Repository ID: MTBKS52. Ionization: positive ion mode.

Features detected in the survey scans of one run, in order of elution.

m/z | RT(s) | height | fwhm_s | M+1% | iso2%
607.583 | 931 | 4.8e1 | 24 | - | -
533.474 | 931 | 3.1e1 | 2 | - | -
685.641 | 931 | 2.3e1 | 5 | - | -
714.666 | 931 | 1.8e1 | 5 | - | -
243.879 | 931 | 4.0e1 | 3 | - | -
527.524 | 931 | 3.4e1 | 5 | - | -
677.663 | 931 | 2.6e1 | 7 | - | -
710.642 | 931 | 2.1e1 | 3 | - | -
556.462 | 931 | 1.7e1 | 3 | - | -
618.588 | 932 | 7.4e1 | 6 | - | -
494.466 | 932 | 6.9e1 | 11 | - | -
496.483 | 932 | 6.4e1 | 9 | - | -
546.498 | 932 | 5.7e1 | 6 | - | -
482.468 | 932 | 5.5e1 | 8 | - | -
186.980 | 932 | 4.9e1 | 9 | - | -
665.664 | 932 | 3.3e1 | 10 | - | -
700.650 | 932 | 3.2e1 | 10 | - | -
317.275 | 932 | 2.2e1 | 4 | - | -
609.174 | 932 | 1.9e1 | 3 | - | -
498.497 | 932 | 5.3e1 | 7 | 40 | -
635.621 | 932 | 4.4e1 | 5 | - | -
603.568 | 932 | 3.3e1 | 5 | - | -
466.244 | 932 | 1.8e1 | 3 | - | -
140.994 | 933 | 7.9e1 | 19 | - | -
650.647 | 933 | 6.2e1 | 7 | - | -
652.650 | 933 | 5.4e1 | 5 | - | -
589.548 | 933 | 4.6e1 | 4 | - | -
541.542 | 933 | 4.3e1 | 10 | - | -
457.319 | 933 | 3.4e1 | 3 | - | -
665.652 | 933 | 3.1e1 | 5 | - | -
627.545 | 933 | 2.3e1 | 7 | - | -
720.714 | 933 | 2.3e1 | 8 | - | -
486.483 | 933 | 2.1e1 | 7 | - | -
157.082 | 933 | 5.0e1 | 13 | - | -
145.955 | 933 | 4.2e1 | 4 | - | -
633.597 | 933 | 4.0e1 | 9 | - | -
556.556 | 933 | 3.8e1 | 7 | - | -
223.987 | 934 | 4.6e1 | 11 | - | -
530.244 | 934 | 2.2e1 | 5 | - | -
548.504 | 934 | 8.9e1 | 12 | 58 | -
510.492 | 934 | 8.7e1 | 26 | 47 | -
610.611 | 934 | 7.4e1 | 5 | - | -
512.507 | 934 | 6.7e1 | 11 | - | -
506.456 | 934 | 5.2e1 | 7 | - | -
537.519 | 934 | 5.2e1 | 8 | - | -
674.639 | 934 | 5.1e1 | 5 | - | -
575.532 | 934 | 4.6e1 | 5 | - | -
619.581 | 934 | 4.2e1 | 4 | - | -
587.514 | 934 | 2.7e1 | 3 | - | -
495.472 | 934 | 2.4e1 | 8 | - | -
630.586 | 935 | 6.0e1 | 6 | - | -
647.605 | 935 | 4.4e1 | 5 | - | -
533.486 | 935 | 2.9e1 | 4 | - | -
466.433 | 935 | 2.7e1 | 10 | - | -
636.628 | 935 | 8.3e1 | 19 | - | -
638.636 | 935 | 6.4e1 | 8 | - | -
600.542 | 935 | 5.6e1 | 7 | - | -
674.648 | 935 | 5.3e1 | 13 | - | -
623.610 | 935 | 4.8e1 | 10 | - | -
656.603 | 935 | 3.6e1 | 9 | - | -
226.953 | 935 | 3.5e1 | 7 | - | -
653.659 | 935 | 2.6e1 | 5 | - | -
698.655 | 935 | 2.4e1 | 4 | - | -
728.677 | 935 | 2.2e1 | 7 | - | -
616.567 | 936 | 7.4e1 | 10 | - | -
509.476 | 936 | 3.8e1 | 5 | - | -
684.632 | 936 | 3.1e1 | 7 | - | -
618.577 | 936 | 7.4e1 | 9 | - | -
496.475 | 936 | 7.3e1 | 12 | 36 | -
662.646 | 936 | 6.4e1 | 9 | - | -
508.271 | 936 | 5.1e1 | 4 | - | -
223.983 | 936 | 4.6e1 | 8 | - | -
589.537 | 936 | 4.1e1 | 3 | - | -
665.677 | 936 | 2.7e1 | 6 | - | -
138.972 | 936 | 2.1e1 | 7 | - | -
582.584 | 937 | 8.6e1 | 10 | 40 | -
618.590 | 937 | 7.6e1 | 3 | - | -
529.241 | 937 | 7.4e1 | 15 | - | -
660.631 | 937 | 6.6e1 | 15 | - | -
539.524 | 937 | 5.4e1 | 18 | - | -
549.501 | 937 | 4.7e1 | 8 | - | -
629.569 | 937 | 3.5e1 | 5 | - | -
103.953 | 937 | 1.8e1 | 5 | - | -
313.268 | 937 | 7.5e1 | 10 | - | -
498.491 | 937 | 6.0e1 | 6 | - | -
658.610 | 937 | 5.2e1 | 9 | - | -
666.673 | 937 | 4.9e1 | 7 | - | -
484.477 | 937 | 4.7e1 | 15 | - | -
480.442 | 937 | 4.5e1 | 24 | - | -
671.612 | 937 | 2.5e1 | 4 | - | -
563.526 | 938 | 5.5e1 | 13 | - | -
609.595 | 938 | 4.8e1 | 13 | - | -
542.554 | 938 | 3.7e1 | 4 | - | -
640.574 | 938 | 3.4e1 | 6 | - | -
465.243 | 938 | 3.2e1 | 5 | - | -
504.443 | 938 | 2.9e1 | 10 | - | -
706.705 | 938 | 2.8e1 | 6 | - | -
663.459 | 938 | 2.0e1 | 5 | - | -
577.538 | 938 | 5.6e1 | 21 | - | -
603.550 | 938 | 4.7e1 | 5 | - | -
672.629 | 938 | 4.6e1 | 4 | - | -
649.638 | 938 | 3.9e1 | 9 | - | -
468.443 | 938 | 3.3e1 | 13 | - | -
456.449 | 938 | 2.3e1 | 10 | - | -
457.330 | 938 | 2.0e1 | 4 | - | -
726.686 | 938 | 2.0e1 | 6 | - | -
633.602 | 939 | 3.9e1 | 6 | - | -
516.453 | 939 | 2.2e1 | 5 | - | -
182.961 | 939 | 5.8e1 | 5 | - | -
637.636 | 939 | 4.2e1 | 9 | - | -
631.598 | 939 | 3.5e1 | 6 | - | -
514.519 | 939 | 3.2e1 | 6 | - | -
698.636 | 939 | 2.9e1 | 4 | - | -
659.612 | 939 | 2.8e1 | 3 | - | -
533.479 | 939 | 2.7e1 | 3 | - | -
516.444 | 939 | 2.4e1 | 5 | - | -
627.555 | 939 | 2.3e1 | 6 | - | -
101.006 | 939 | 2.0e1 | 4 | - | -
443.329 | 939 | 1.9e1 | 4 | - | -
560.505 | 940 | 7.3e1 | 21 | - | -
553.536 | 940 | 6.2e1 | 5 | - | -
614.561 | 940 | 5.9e1 | 9 | - | -
664.648 | 940 | 5.6e1 | 5 | - | -
651.647 | 940 | 4.3e1 | 11 | - | -
704.688 | 940 | 3.6e1 | 5 | - | -
718.695 | 940 | 3.5e1 | 7 | - | -
601.538 | 940 | 3.3e1 | 7 | - | -
509.486 | 940 | 2.9e1 | 3 | - | -
595.224 | 940 | 1.9e1 | 5 | - | -
588.535 | 940 | 8.8e1 | 9 | - | -
569.581 | 940 | 5.2e1 | 6 | - | -
494.468 | 940 | 5.0e1 | 3 | - | -
702.675 | 940 | 4.3e1 | 7 | - | -
556.573 | 940 | 4.0e1 | 6 | - | -
615.550 | 940 | 3.0e1 | 4 | - | -
513.503 | 940 | 2.9e1 | 7 | - | -
547.484 | 940 | 2.8e1 | 3 | - | -
691.669 | 940 | 2.6e1 | 10 | - | -
485.472 | 940 | 2.2e1 | 5 | - | -
686.646 | 941 | 4.6e1 | 8 | - | -
678.681 | 941 | 4.5e1 | 5 | - | -
186.976 | 941 | 3.9e1 | 4 | - | -
519.465 | 941 | 2.4e1 | 11 | - | -
456.438 | 941 | 2.0e1 | 5 | - | -
493.452 | 941 | 1.9e1 | 6 | - | -
596.591 | 941 | 8.7e1 | 2 | - | -
526.520 | 941 | 8.1e1 | 16 | - | -
313.263 | 941 | 6.6e1 | 4 | - | -
579.560 | 941 | 6.0e1 | 3 | - | -
642.586 | 941 | 5.2e1 | 7 | 50 | -
621.599 | 941 | 4.8e1 | 9 | - | -
626.568 | 941 | 3.9e1 | 4 | - | -
700.650 | 941 | 3.8e1 | 5 | - | -
544.477 | 941 | 3.7e1 | 15 | - | -
511.497 | 941 | 3.4e1 | 6 | - | -
422.306 | 941 | 3.1e1 | 7 | - | -
466.424 | 941 | 2.9e1 | 10 | - | -
677.660 | 941 | 2.8e1 | 4 | - | -
699.638 | 941 | 2.2e1 | 9 | - | -
624.625 | 942 | 7.8e1 | 14 | 35 | -
567.562 | 942 | 6.1e1 | 5 | - | -
506.462 | 942 | 6.1e1 | 22 | - | -
586.521 | 942 | 5.7e1 | 17 | - | -
141.984 | 942 | 5.0e1 | 3 | - | -
663.642 | 942 | 4.5e1 | 7 | - | -
543.561 | 942 | 2.0e1 | 4 | - | -
546.486 | 942 | 6.6e1 | 9 | 48 | -
575.527 | 942 | 4.5e1 | 10 | - | -
688.651 | 942 | 4.3e1 | 3 | - | -
714.664 | 942 | 2.8e1 | 5 | - | -
597.224 | 942 | 2.3e1 | 5 | - | -
111.518 | 943 | 7.4e1 | 22 | - | -
512.511 | 943 | 6.6e1 | 8 | - | -
638.652 | 943 | 6.1e1 | 11 | - | -
577.545 | 943 | 5.9e1 | 11 | - | -
640.583 | 943 | 4.6e1 | 3 | - | -
597.596 | 943 | 4.4e1 | 15 | - | -
529.378 | 943 | 2.7e1 | 5 | - | -
600.548 | 943 | 5.0e1 | 6 | - | -
561.507 | 943 | 4.0e1 | 36 | - | -
509.471 | 943 | 3.9e1 | 6 | - | -
478.429 | 943 | 2.6e1 | 8 | - | -
660.632 | 944 | 7.0e1 | 4 | - | -
572.500 | 944 | 4.8e1 | 5 | - | -
605.580 | 944 | 4.5e1 | 5 | - | -
523.502 | 944 | 4.1e1 | 3 | - | -
521.484 | 944 | 3.0e1 | 6 | - | -
664.651 | 944 | 6.3e1 | 4 | - | -
532.474 | 944 | 6.0e1 | 6 | - | -
555.557 | 944 | 5.5e1 | 13 | - | -
672.627 | 944 | 4.8e1 | 4 | - | -
138.974 | 944 | 2.1e1 | 8 | - | -
717.684 | 944 | 1.9e1 | 3 | - | -
574.521 | 945 | 8.8e1 | 5 | - | -
617.568 | 945 | 3.9e1 | 3 | - | -
145.957 | 945 | 3.9e1 | 7 | - | -
511.502 | 945 | 3.9e1 | 4 | - | -
101.007 | 945 | 1.8e1 | 8 | - | -
265.957 | 945 | 1.8e1 | 5 | - | -
632.602 | 945 | 7.7e1 | 14 | - | -
560.514 | 945 | 7.3e1 | 11 | - | -
541.534 | 945 | 4.4e1 | 5 | - | -
518.460 | 945 | 3.5e1 | 2 | - | -
722.723 | 945 | 1.9e1 | 4 | - | -
652.643 | 946 | 7.6e1 | 4 | - | -
692.682 | 946 | 5.6e1 | 3 | - | -
702.670 | 946 | 4.7e1 | 11 | - | -
530.459 | 946 | 3.6e1 | 8 | - | -
720.730 | 946 | 2.3e1 | 4 | - | -
490.431 | 946 | 2.0e1 | 8 | - | -
534.492 | 946 | 8.2e1 | 54 | 48 | -
520.479 | 946 | 6.3e1 | 20 | - | -
563.521 | 946 | 5.3e1 | 3 | - | -
542.557 | 946 | 5.2e1 | 11 | - | -
649.624 | 946 | 4.8e1 | 5 | - | -
698.633 | 946 | 2.9e1 | 5 | - | -
648.630 | 947 | 8.6e1 | 15 | - | -
610.608 | 947 | 8.1e1 | 9 | - | -
624.626 | 947 | 8.0e1 | 7 | - | -
595.586 | 947 | 6.9e1 | 9 | - | -
549.511 | 947 | 4.7e1 | 9 | - | -
598.608 | 947 | 4.1e1 | 2 | - | -
186.974 | 947 | 2.9e1 | 3 | - | -
472.476 | 947 | 2.0e1 | 6 | - | -
628.565 | 947 | 5.7e1 | 4 | 62 | -
633.610 | 947 | 4.5e1 | 8 | - | -
533.480 | 947 | 3.0e1 | 8 | - | -
478.434 | 947 | 2.5e1 | 3 | - | -
507.461 | 947 | 2.4e1 | 10 | - | -
593.568 | 948 | 8.2e1 | 31 | - | -
660.621 | 948 | 7.7e1 | 6 | - | -
508.479 | 948 | 7.4e1 | 17 | - | -
567.556 | 948 | 6.7e1 | 2 | - | -
674.642 | 948 | 6.2e1 | 6 | - | -
556.562 | 948 | 5.1e1 | 7 | - | -
559.496 | 948 | 2.9e1 | 7 | - | -
456.444 | 948 | 2.3e1 | 5 | - | -
614.553 | 948 | 6.3e1 | 22 | - | -
572.509 | 948 | 4.8e1 | 3 | - | -
631.581 | 948 | 4.3e1 | 4 | - | -
587.528 | 948 | 3.7e1 | 5 | - | -
640.569 | 948 | 3.5e1 | 6 | - | -
734.699 | 948 | 3.2e1 | 6 | - | -
506.244 | 948 | 2.0e1 | 6 | - | -
636.630 | 949 | 8.7e1 | 7 | - | -
577.537 | 949 | 6.1e1 | 11 | - | -
663.645 | 949 | 4.3e1 | 3 | - | -
691.679 | 949 | 2.9e1 | 3 | - | -
485.480 | 949 | 1.8e1 | 3 | - | -
676.649 | 949 | 6.1e1 | 6 | - | -
563.528 | 949 | 5.8e1 | 5 | - | -
649.632 | 949 | 5.7e1 | 7 | - | -
537.517 | 949 | 5.1e1 | 5 | - | -
645.602 | 949 | 3.8e1 | 5 | - | -
687.639 | 949 | 2.9e1 | 5 | - | -
570.484 | 949 | 2.6e1 | 6 | - | -
721.720 | 949 | 2.1e1 | 3 | - | -
545.478 | 949 | 1.9e1 | 6 | - | -
493.236 | 949 | 1.8e1 | 4 | - | -
581.571 | 950 | 6.5e1 | 21 | - | -
611.609 | 950 | 4.4e1 | 14 | - | -
511.493 | 950 | 3.7e1 | 4 | - | -
677.670 | 950 | 3.0e1 | 6 | - | -
630.580 | 950 | 7.5e1 | 15 | - | -
678.655 | 950 | 5.9e1 | 5 | 62 | -
223.989 | 950 | 3.1e1 | 3 | - | -
574.525 | 951 | 8.8e1 | 38 | - | -
496.475 | 951 | 5.5e1 | 5 | 52 | -
617.561 | 951 | 4.5e1 | 6 | - | -
500.508 | 951 | 3.0e1 | 4 | - | -
464.416 | 951 | 2.1e1 | 5 | - | -
638.638 | 951 | 7.0e1 | 7 | - | -
141.979 | 951 | 5.6e1 | 5 | - | -
525.507 | 951 | 4.9e1 | 12 | - | -
659.617 | 951 | 3.9e1 | 11 | - | -
625.635 | 951 | 3.9e1 | 9 | - | -
654.578 | 951 | 3.0e1 | 3 | - | -
530.250 | 951 | 2.3e1 | 6 | - | -
441.315 | 952 | 4.9e1 | 6 | - | -
518.458 | 952 | 4.0e1 | 5 | - | -
480.436 | 952 | 3.7e1 | 5 | - | -
158.967 | 952 | 3.2e1 | 3 | - | -
716.685 | 952 | 3.1e1 | 13 | - | -
730.703 | 952 | 2.4e1 | 10 | - | -
664.652 | 952 | 7.2e1 | 6 | - | -
609.603 | 952 | 6.3e1 | 23 | - | -
575.521 | 952 | 5.6e1 | 15 | - | -
692.675 | 952 | 5.5e1 | 10 | - | -
226.949 | 952 | 4.6e1 | 8 | - | -
670.618 | 952 | 4.3e1 | 5 | - | -
523.495 | 952 | 4.2e1 | 5 | - | -
684.631 | 952 | 4.1e1 | 7 | - | -
544.472 | 952 | 3.2e1 | 2 | - | -
521.477 | 952 | 3.0e1 | 4 | - | -
687.631 | 952 | 2.9e1 | 4 | - | -
670.606 | 953 | 5.0e1 | 10 | - | -
528.532 | 953 | 5.0e1 | 6 | - | -
661.623 | 953 | 4.4e1 | 9 | - | -
484.468 | 953 | 3.5e1 | 4 | - | -
689.664 | 953 | 3.3e1 | 7 | - | -
587.520 | 953 | 3.0e1 | 3 | - | -
504.439 | 953 | 2.8e1 | 6 | - | -
495.477 | 953 | 2.5e1 | 4 | - | -
543.556 | 953 | 1.8e1 | 4 | - | -
600.536 | 953 | 6.2e1 | 31 | - | -
498.491 | 953 | 5.7e1 | 14 | - | -
690.671 | 953 | 5.6e1 | 19 | - | -
532.469 | 953 | 4.9e1 | 5 | - | -
663.644 | 953 | 4.6e1 | 8 | - | -
631.579 | 953 | 4.4e1 | 4 | - | -
145.954 | 953 | 3.0e1 | 13 | - | -
514.529 | 953 | 2.9e1 | 7 | - | -
650.641 | 954 | 8.3e1 | 6 | - | -
223.983 | 954 | 2.5e1 | 6 | - | -
675.642 | 954 | 4.1e1 | 15 | - | -
673.632 | 954 | 3.8e1 | 4 | - | -
643.585 | 954 | 3.4e1 | 13 | - | -
471.236 | 954 | 2.4e1 | 3 | - | -
443.315 | 954 | 2.4e1 | 6 | - | -
726.665 | 954 | 2.1e1 | 5 | - | -
144.980 | 955 | 7.4e1 | 56 | - | -
184.985 | 955 | 7.0e1 | 6 | - | -
605.574 | 955 | 6.1e1 | 13 | - | -
633.604 | 955 | 4.7e1 | 5 | - | -
615.554 | 955 | 4.4e1 | 4 | - | -
115.966 | 955 | 2.4e1 | 4 | - | -
399.306 | 955 | 2.4e1 | 3 | - | -
143.069 | 955 | 2.3e1 | 6 | - | -
782.734 | 955 | 1.8e1 | 5 | - | -
530.242 | 955 | 1.8e1 | 5 | - | -
610.607 | 955 | 8.6e1 | 5 | - | -
652.654 | 955 | 7.1e1 | 27 | - | -
563.519 | 955 | 5.0e1 | 5 | - | -
656.595 | 955 | 4.8e1 | 5 | - | -
572.515 | 955 | 4.5e1 | 8 | - | -
527.529 | 955 | 4.0e1 | 12 | - | -
486.497 | 955 | 2.4e1 | 3 | - | -
510.498 | 956 | 8.7e1 | 8 | - | -
638.650 | 956 | 7.9e1 | 3 | - | -
644.600 | 956 | 7.7e1 | 24 | 62 | -
579.554 | 956 | 7.3e1 | 4 | - | -
603.551 | 956 | 5.7e1 | 9 | - | -
639.642 | 956 | 4.3e1 | 7 | - | -
407.330 | 956 | 3.9e1 | 9 | - | -
511.485 | 956 | 3.7e1 | 4 | - | -
484.480 | 956 | 3.3e1 | 6 | - | -
492.442 | 956 | 3.3e1 | 6 | - | -
468.453 | 956 | 2.7e1 | 4 | - | -
497.475 | 956 | 2.6e1 | 6 | - | -
478.430 | 956 | 2.5e1 | 5 | - | -
103.958 | 956 | 2.2e1 | 8 | - | -
715.673 | 956 | 1.8e1 | 4 | - | -
549.500 | 956 | 5.1e1 | 8 | - | -
704.692 | 956 | 4.8e1 | 12 | - | -
584.609 | 956 | 4.3e1 | 4 | - | -
436.363 | 956 | 2.3e1 | 7 | - | -
745.675 | 956 | 2.1e1 | 4 | - | -
483.463 | 956 | 2.1e1 | 3 | - | -
664.647 | 957 | 7.6e1 | 11 | - | -
184.981 | 957 | 6.3e1 | 6 | - | -
642.582 | 957 | 6.0e1 | 13 | - | -
666.682 | 957 | 5.0e1 | 9 | - | -
547.485 | 957 | 3.5e1 | 3 | - | -
103.956 | 957 | 3.1e1 | 15 | - | -
691.665 | 957 | 2.7e1 | 3 | - | -
513.521 | 957 | 2.6e1 | 8 | - | -
599.515 | 957 | 2.3e1 | 5 | - | -
495.463 | 957 | 2.1e1 | 8 | - | -
688.661 | 957 | 5.3e1 | 10 | - | -
182.958 | 957 | 3.4e1 | 9 | - | -
624.633 | 958 | 8.3e1 | 7 | 41 | -
556.561 | 958 | 6.3e1 | 10 | - | -
537.509 | 958 | 5.2e1 | 6 | - | -
484.475 | 958 | 4.1e1 | 6 | - | -
499.497 | 958 | 2.6e1 | 4 | - | -
742.697 | 958 | 2.3e1 | 4 | - | -
616.563 | 958 | 8.8e1 | 27 | 55 | -
609.592 | 958 | 6.2e1 | 14 | - | -
583.591 | 958 | 5.0e1 | 4 | - | -
686.633 | 958 | 4.8e1 | 11 | - | -
518.461 | 958 | 3.6e1 | 4 | - | -
498.892 | 958 | 2.0e1 | 2 | - | -
650.651 | 959 | 8.8e1 | 4 | - | -
589.544 | 959 | 5.3e1 | 4 | - | -
718.688 | 959 | 4.3e1 | 6 | - | -
587.518 | 959 | 4.1e1 | 4 | - | -
505.246 | 959 | 3.7e1 | 8 | - | -
716.697 | 959 | 3.4e1 | 6 | - | -
533.470 | 959 | 3.0e1 | 6 | - | -
464.413 | 959 | 2.3e1 | 7 | - | -
740.696 | 959 | 2.0e1 | 3 | - | -
662.646 | 959 | 8.7e1 | 15 | - | -
549.512 | 959 | 5.5e1 | 5 | - | -
690.680 | 959 | 5.0e1 | 7 | - | -
670.608 | 959 | 4.5e1 | 7 | - | -
146.979 | 959 | 3.2e1 | 11 | - | -
514.522 | 959 | 2.8e1 | 4 | - | -
472.472 | 959 | 2.5e1 | 7 | - | -
624.622 | 960 | 8.8e1 | 12 | - | -
616.572 | 960 | 8.8e1 | 12 | - | -
